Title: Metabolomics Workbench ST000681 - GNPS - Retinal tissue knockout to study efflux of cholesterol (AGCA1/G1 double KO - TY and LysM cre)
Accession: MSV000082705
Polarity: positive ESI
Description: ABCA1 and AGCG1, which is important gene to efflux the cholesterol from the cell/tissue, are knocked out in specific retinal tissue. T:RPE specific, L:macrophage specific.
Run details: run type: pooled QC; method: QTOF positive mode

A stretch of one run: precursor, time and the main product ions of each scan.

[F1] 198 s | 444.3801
strong (>30%): 371.317 59.063
medium (5-30%): 444.384 388.247 384.263 378.350 361.332 337.209 259.191 241.182 147.064
weak (<5%): 427.384 427.326 388.381 388.347 388.205 378.300 371.225 371.138 342.237 337.234 337.102

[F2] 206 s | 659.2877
strong (>30%): 623.308 413.266
medium (5-30%): 623.458 623.407 514.413 391.281
weak (<5%): 623.503 514.451 514.387 514.332 514.271 497.376 464.372 463.395 463.369 463.338 451.406 403.347 301.137 269.201 171.026

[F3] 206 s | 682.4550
strong (>30%): 659.292 413.268
medium (5-30%): 682.452 659.325 623.350 623.303 514.421 403.357 301.144 59.062
weak (<5%): 659.483 659.398 623.492 623.447 623.413 464.387 463.389 445.372 391.286 247.132 233.088 119.087

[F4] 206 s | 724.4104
strong (>30%): 724.421 659.287 623.306 413.269
medium (5-30%): 700.299 682.498 682.458 682.380 665.372 659.329 623.433 623.405 514.387 497.384 464.380 301.133 88.111
weak (<5%): 659.513 531.267 514.282 391.276 237.161

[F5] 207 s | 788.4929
strong (>30%): 788.481 724.438 659.329 659.290 413.269
medium (5-30%): 724.396 682.577 682.502 682.464 682.421 682.384 665.360 659.426 623.435 623.393 623.312 623.283 514.446 497.385 413.305 184.072 59.063

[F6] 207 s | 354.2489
strong (>30%): 337.229 175.129 87.046 59.051
medium (5-30%): 337.306 337.252 337.216 336.168 319.210 309.236 309.220 273.193 249.182 203.118 157.119 145.122 124.082 117.095 57.038
weak (<5%): 231.080 137.134 101.092

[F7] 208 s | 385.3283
strong (>30%): 380.332 380.277 380.230 368.278 354.250 337.222 309.225 59.061
medium (5-30%): 363.317 355.313 354.335 354.292 337.247 279.161 251.047 239.174 231.147 203.137 195.118 175.132 166.131 149.019

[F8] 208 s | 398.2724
strong (>30%): 385.324 385.220 385.197 380.276 380.253 368.275 354.254 354.224 337.219 309.231 251.050 175.129
medium (5-30%): 385.306 385.284 381.338 367.320 354.328 354.282 337.243 292.991 195.122 191.118

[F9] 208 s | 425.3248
strong (>30%): 425.329 385.182 380.281 368.279 363.317 354.239 337.223
medium (5-30%): 398.360 398.328 398.266 385.343 385.329 385.298 385.218 380.327 380.253 355.320 354.327 354.291 247.150 173.047 150.098

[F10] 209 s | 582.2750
strong (>30%): 565.253 565.236 429.244 426.311 425.319
medium (5-30%): 582.281 509.186 453.137 436.408 436.377 436.351 429.285 425.340 419.381 409.293 391.287 385.340 337.223 309.227 223.054 215.141 149.021

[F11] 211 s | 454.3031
strong (>30%): 413.267
medium (5-30%): 454.300 437.362 419.352 401.344 324.235
weak (<5%): 437.278 390.286 390.252 307.212 301.139 279.235 221.226 101.060

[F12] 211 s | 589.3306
strong (>30%): 589.329 454.301 413.266
medium (5-30%): 437.368 419.355 401.341 324.236 59.062
weak (<5%): 454.388 426.332 301.138 279.230

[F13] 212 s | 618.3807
strong (>30%): 589.330 413.267
medium (5-30%): 618.381 589.451 454.305
weak (<5%): 589.396 401.343 324.235 301.141 88.113

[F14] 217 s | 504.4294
strong (>30%): 437.193 428.365 423.345
medium (5-30%): 504.428 469.353 446.373 437.353 437.327 395.134 383.334 377.133 297.066
weak (<5%): 437.400 437.379 437.308 437.277 420.378 419.353 395.153 301.143 271.084 149.024

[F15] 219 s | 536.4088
strong (>30%): 536.408 401.343 383.337 298.311
medium (5-30%): 401.218 365.329 359.371 359.207
weak (<5%): 501.413 483.429 401.266 359.304 342.100 341.305 229.160 177.125

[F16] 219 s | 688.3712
strong (>30%): 671.340 536.410 401.343 298.312
medium (5-30%): 551.301 551.279 536.474 536.286 503.295 431.236 393.290 392.287 391.286 383.337 359.370 359.205 281.171 280.163 279.157 167.036 150.027 149.021

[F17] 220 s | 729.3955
strong (>30%): 729.398 688.522 688.367 671.339 536.410
medium (5-30%): 688.308 653.492 551.285 503.309 431.231 401.347 393.287 392.289 391.281 298.309 280.158 279.158 149.022 59.062
weak (<5%): 688.451 281.167 167.032

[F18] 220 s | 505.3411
strong (>30%): 505.343 381.297
medium (5-30%): 59.063
weak (<5%): 381.200 380.090 364.309 349.309 252.055 149.023

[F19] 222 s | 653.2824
strong (>30%): 653.286 645.497 636.330 538.424
medium (5-30%): 597.217 580.269 541.161 184.073
weak (<5%): 645.437 645.352 627.492 593.395 524.205 505.357 505.328 485.091 409.066 381.312 381.293 352.990 329.095

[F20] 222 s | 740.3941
strong (>30%): 740.396 653.286 645.497 636.332 597.219 538.424
medium (5-30%): 653.523 653.459 653.409 653.354 580.274 541.154 524.202 88.112
weak (<5%): 655.317 653.556 414.268 413.262 409.060 381.303 329.097 184.074

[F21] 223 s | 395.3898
strong (>30%): 395.393 271.155 271.109
medium (5-30%): 359.375 271.183 217.200 151.147 151.028 137.135 128.089 121.105 83.087 59.063 57.071
weak (<5%): 195.128 71.081 55.056

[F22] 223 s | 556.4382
strong (>30%): 492.408 492.379 492.314 475.291 363.176 307.105 271.155 269.111 251.092
medium (5-30%): 539.453 539.416 521.377 475.351 419.244 395.386 395.360 395.313 395.258 395.236 371.225 225.107 133.087

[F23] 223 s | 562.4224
strong (>30%): 562.417 556.459 556.433 556.377 539.414 492.414 477.400 371.229 363.173 307.114 271.152 269.105
medium (5-30%): 556.488 492.370 492.315 475.297 419.240 271.119 251.095 225.111 223.097 203.125

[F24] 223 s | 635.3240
strong (>30%): 635.321 562.424 562.402 556.440 556.381 271.150
medium (5-30%): 579.258 562.496 562.472 556.500 556.419 539.376 523.200 492.406 492.352 492.313 475.285 467.149 419.246 371.232 225.110 163.113

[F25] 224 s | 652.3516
strong (>30%): 635.325
medium (5-30%): 635.438 635.393 579.260 562.494 562.420 556.456 556.433 556.368 523.202 492.408 475.299 467.147 419.237 395.303 219.174
weak (<5%): 635.521 562.361 492.389 492.308 251.089 163.113

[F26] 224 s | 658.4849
strong (>30%): 635.329
medium (5-30%): 658.487 652.379 652.335 635.542 635.438 579.270 562.418 556.453 556.403 523.210 523.186 492.409 467.137 177.090
weak (<5%): 652.481 361.094 279.108 271.210 269.094 251.086 223.060

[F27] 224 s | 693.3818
strong (>30%): 693.384 658.492 651.361 635.329
medium (5-30%): 668.487 668.398 658.306 652.355 595.292 579.261 562.416 556.457 523.205 492.403 475.291 415.274 414.268 413.264 353.201 302.146 301.138 59.063

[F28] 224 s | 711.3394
strong (>30%): 693.390 635.329
medium (5-30%): 711.343 693.557 693.490 658.495 651.361 579.272 415.272 414.273 413.277 302.143 301.140
weak (<5%): 658.459 658.333 658.307 652.383 651.328 595.302 562.413 556.442 59.063

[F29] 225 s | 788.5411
strong (>30%): 788.541
medium (5-30%): 711.346 693.381 651.356 635.327 184.072
weak (<5%): 786.043 711.524 711.486 711.435 711.404 693.478 658.501 658.472 658.333 562.420 523.206 415.277 414.274 413.260 303.145 302.143

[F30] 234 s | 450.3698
strong (>30%): 59.062
medium (5-30%): 402.320 391.286 60.082 60.064
weak (<5%): 415.355 402.402 279.161 149.022
